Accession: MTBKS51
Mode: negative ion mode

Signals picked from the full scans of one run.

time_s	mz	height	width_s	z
1042	847.630	4.4e1	7	-
1042	1130.832	3.1e1	5	-
1042	1087.817	3.0e1	4	-
1042	482.337	2.4e1	3	-
1042	716.514	1.5e1	4	-
1042	1155.856	4.3e1	4	-
1042	711.522	3.9e1	4	-
1042	848.618	2.6e1	4	-
1042	586.399	2.3e1	3	-
1042	1243.866	2.3e1	3	-
1043	1131.855	6.4e1	10	1
1043	1196.905	6.3e1	3	-
1043	1050.797	6.2e1	4	-
1043	986.815	5.8e1	3	-
1043	485.287	4.6e1	8	-
1043	1005.772	4.3e1	5	-
1043	774.613	3.1e1	4	-
1043	1165.870	2.9e1	4	-
1043	903.694	5.6e1	17	-
1043	627.451	4.7e1	14	1
1043	831.632	4.2e1	6	-
1043	701.506	3.9e1	5	-
1043	1158.847	3.9e1	12	1
1043	1175.876	3.9e1	11	-
1043	1070.778	3.9e1	5	-
1043	1094.852	3.8e1	5	-
1043	1099.846	2.9e1	3	1
1043	1174.834	2.1e1	7	-
1044	1162.880	6.1e1	12	-
1044	968.815	5.7e1	5	-
1044	993.789	4.9e1	4	-
1044	787.561	4.3e1	6	-
1044	1102.848	3.7e1	6	-
1044	571.388	3.3e1	4	-
1044	1176.899	3.0e1	3	-
1044	977.744	2.9e1	5	-
1044	713.181	2.5e1	12	3
1044	692.559	2.0e1	4	-
1044	599.387	6.4e1	6	-
1044	101.933	5.6e1	6	-
1044	1212.907	5.4e1	7	-
1044	1240.899	5.1e1	13	-
1044	1011.797	5.1e1	7	-
1044	1142.835	4.1e1	4	1
1044	789.580	3.9e1	4	-
1044	846.630	3.8e1	2	-
1044	871.684	3.6e1	7	-
1044	1352.014	3.3e1	3	-
1044	613.451	3.2e1	5	-
1044	996.783	3.1e1	4	-
1044	577.458	3.1e1	7	-
1044	263.169	1.9e1	3	-
1045	982.799	5.7e1	9	-
1045	1069.766	5.0e1	3	-
1045	1013.809	4.5e1	4	-
1045	807.634	4.0e1	7	-
1045	1146.857	3.6e1	8	-
1045	1297.957	3.3e1	11	-
1045	136.896	3.2e1	5	-
1045	1249.847	2.5e1	5	-
1045	829.612	6.2e1	6	-
1045	1150.899	6.1e1	4	-
1045	986.801	6.1e1	2	-
1045	953.802	5.8e1	5	-
1045	909.730	4.8e1	3	-
1045	847.623	4.5e1	5	-
1045	1118.871	4.3e1	5	-
1045	1165.857	3.4e1	4	-
1045	1130.852	2.4e1	4	-
1045	123.908	1.6e1	7	-
1046	1155.836	5.8e1	6	-
1046	480.335	5.7e1	9	-
1046	1115.848	4.6e1	5	-
1046	1241.895	3.3e1	8	-
1046	1242.918	2.1e1	10	-
1046	1151.860	4.8e1	12	-
1046	1223.871	3.3e1	5	-
1046	912.729	2.9e1	6	-
1046	1209.887	2.5e1	11	-
1047	885.679	3.5e1	6	-
1047	1012.832	3.3e1	5	-
1047	1057.778	3.3e1	5	-
1047	910.723	3.8e1	4	-
1048	1339.032	4.1e1	5	-
1048	627.463	3.9e1	7	-
1048	1129.833	3.8e1	4	-
1048	102.935	1.6e1	6	-
1048	859.612	5.5e1	5	-
1048	1179.853	5.3e1	5	1
1048	1142.859	4.7e1	8	-
1048	1177.850	3.7e1	6	-
1048	1070.770	3.7e1	4	-
1048	1168.862	2.3e1	6	-
1048	1022.760	2.2e1	4	-
1049	1145.867	4.6e1	7	-
1049	1267.910	3.0e1	3	1
1049	1213.903	3.0e1	4	-
1049	1014.790	2.8e1	6	-
1049	1170.834	2.3e1	6	-
1049	986.817	5.9e1	4	-
